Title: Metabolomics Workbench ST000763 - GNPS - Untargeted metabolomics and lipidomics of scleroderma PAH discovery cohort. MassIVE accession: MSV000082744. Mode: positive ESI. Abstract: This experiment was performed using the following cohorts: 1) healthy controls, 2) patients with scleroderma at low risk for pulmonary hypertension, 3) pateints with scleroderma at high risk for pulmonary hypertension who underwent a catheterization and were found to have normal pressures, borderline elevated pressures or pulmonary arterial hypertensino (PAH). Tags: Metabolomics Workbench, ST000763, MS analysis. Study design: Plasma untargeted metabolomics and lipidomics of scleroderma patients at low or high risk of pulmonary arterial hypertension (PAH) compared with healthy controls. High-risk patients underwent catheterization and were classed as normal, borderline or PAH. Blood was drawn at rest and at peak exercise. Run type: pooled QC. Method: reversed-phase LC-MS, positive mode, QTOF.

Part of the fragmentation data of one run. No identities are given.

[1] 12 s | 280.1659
strong (>30%): 238.1444 202.0394 201.0373 160.0295 159.9934 159.0260 158.9889 150.0200 149.0168 98.9716
medium (5-30%): 263.1390 220.0461 196.0986 99.9750

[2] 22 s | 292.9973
strong (>30%): 112.8959
medium (5-30%): 292.9970 136.9403
weak (<5%): 210.8720

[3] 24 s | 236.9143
strong (>30%): 138.9329 136.9350

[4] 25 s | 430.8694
strong (>30%): 332.8945 234.9166 136.9402
medium (5-30%): 430.8700

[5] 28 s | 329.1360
strong (>30%): 329.1398 285.0043 284.0905 255.1091 98.9845
medium (5-30%): 297.1234 270.0954 268.1028 253.0976 252.9956 250.9993 247.0494 227.1219 174.9952

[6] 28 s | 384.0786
strong (>30%): 384.0801 200.0370 138.0541
medium (5-30%): 346.0172 339.9769 337.9670 293.9806 153.0785
weak (<5%): 367.2733 366.0677 236.0147 217.0033 152.0711 136.0386

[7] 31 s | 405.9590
strong (>30%): 405.9577 389.1863 388.1820 346.0189
medium (5-30%): 302.0274 284.0188 269.1296 268.1266 214.0498 122.0687 121.0645 106.0736 105.0708
weak (<5%): 147.0653

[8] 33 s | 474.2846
strong (>30%): 88.1133 88.0769
medium (5-30%): 415.2177 387.1814 105.0711 59.0630
weak (<5%): 421.3309 281.1018 267.1184 121.0662 119.0875 70.0683

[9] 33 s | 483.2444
strong (>30%): 483.2382 425.1310 97.0767
medium (5-30%): 448.3044 430.3280 425.1714 425.1530 423.1861 422.9103 409.1680 401.1558 385.0826 383.9866 96.9234

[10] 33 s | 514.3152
strong (>30%): 514.3147
medium (5-30%): 415.2109 119.0862 100.1134
weak (<5%): 512.6773 397.2026 303.1230 295.1161 281.1388 135.0808 83.0874 55.0579

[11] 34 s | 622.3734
strong (>30%): 622.3755 337.1048 219.1741
medium (5-30%): 437.2028 426.1378 425.1364 409.1656 387.1802
weak (<5%): 605.3599 487.3047 337.1477 236.1350 235.1836 203.1452

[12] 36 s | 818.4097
strong (>30%): 818.4092 432.2376 415.2111
medium (5-30%): 404.2091 387.1798 281.1398 119.0856
weak (<5%): 135.0789

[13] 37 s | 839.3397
strong (>30%): 453.1677
medium (5-30%): 839.3409 425.1364

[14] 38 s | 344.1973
strong (>30%): 344.1979 327.0789 327.0092 286.1454 98.9852 59.0641
medium (5-30%): 327.2099 309.2400 291.2339 285.2047 251.0002 201.0561 174.9926 85.0314

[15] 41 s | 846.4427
strong (>30%): 846.4408 432.2379 415.2112
medium (5-30%): 281.1395 119.0855
weak (<5%): 135.0802

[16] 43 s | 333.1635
strong (>30%): 150.0633 149.0597
medium (5-30%): 316.1261 106.0380 105.0345

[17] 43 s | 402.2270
strong (>30%): 402.2224 88.1133 88.0773
medium (5-30%): 385.2947 385.2664 385.1733 257.0076 100.1136
weak (<5%): 385.2296 367.3225 367.2817 341.9639 107.0860 70.0669

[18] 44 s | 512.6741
strong (>30%): 495.3779 477.3585 459.3490 327.2017
medium (5-30%): 495.3575 449.3715 441.3258 431.3639 413.3406 239.1485 133.0860 100.1104 97.0778 89.0600

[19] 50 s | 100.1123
strong (>30%): 100.1142 83.0873 55.0577
weak (<5%): 53.0411

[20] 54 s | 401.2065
strong (>30%): 401.2077 59.0635
medium (5-30%): 240.1389 88.1142
weak (<5%): 384.2230 341.0896 340.9660 239.1266 236.9344 166.0907 153.0707 133.1035 89.1113 88.0779

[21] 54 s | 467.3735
strong (>30%): 467.3681 449.3636 431.3522 413.3339 403.3619
medium (5-30%): 432.3285 431.3235 389.3441 363.1121 355.0825 350.2991 290.1748 279.2213 100.1145

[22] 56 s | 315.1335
strong (>30%): 315.1377
medium (5-30%): 207.0908 207.0274 150.0285 149.0227 93.0633 92.0605 91.0556
weak (<5%): 298.2467 207.1056 205.0844 151.0332 151.0207 149.0625

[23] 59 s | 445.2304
strong (>30%): 445.2270
medium (5-30%): 346.0202 340.9214 220.9692 202.9610 102.1243 59.0625
weak (<5%): 400.2715 387.2765 333.0992 133.0961 103.1301 101.1187 100.1093

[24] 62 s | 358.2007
strong (>30%): 358.1996 313.1420
medium (5-30%): 341.0928 256.9636 205.0830 149.0229 91.0549
weak (<5%): 341.2319 309.2373 297.9947 229.0405 196.9188 152.0642 98.9738

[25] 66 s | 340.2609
strong (>30%): 340.2601 74.0974
medium (5-30%): 305.2447
weak (<5%): 323.2020 322.2359 267.1743 221.1166 171.0786 155.0923 155.0449 127.0815 102.0912 100.1131 98.9851

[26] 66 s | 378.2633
strong (>30%): 378.2618 100.1126
medium (5-30%): 361.2204 279.0908 259.1526 185.0801 129.0183 83.0867
weak (<5%): 256.9640 201.0447 111.0095 55.0583

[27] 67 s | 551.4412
strong (>30%): 551.4414 534.3354 400.1828 268.1717 267.1696 256.2938 211.1082
medium (5-30%): 534.2535 491.3139 489.2886 458.7804 387.2635 257.2991 155.0473

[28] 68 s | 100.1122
strong (>30%): 100.1148 83.0878 55.0578
weak (<5%): 53.0418

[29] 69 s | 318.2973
strong (>30%): 318.2966 256.2601
medium (5-30%): 301.2094 301.1200 283.2585 247.2360 216.9463
weak (<5%): 258.2336 251.2012 241.2181 223.1688 133.0733 95.0818 57.0742

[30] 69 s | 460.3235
strong (>30%): 460.3281 100.1135
medium (5-30%): 443.3563 443.3152 425.3606 425.3174 425.2955 415.2054 407.3590 397.3119 397.2119 302.1365
weak (<5%): 415.2722 133.0627
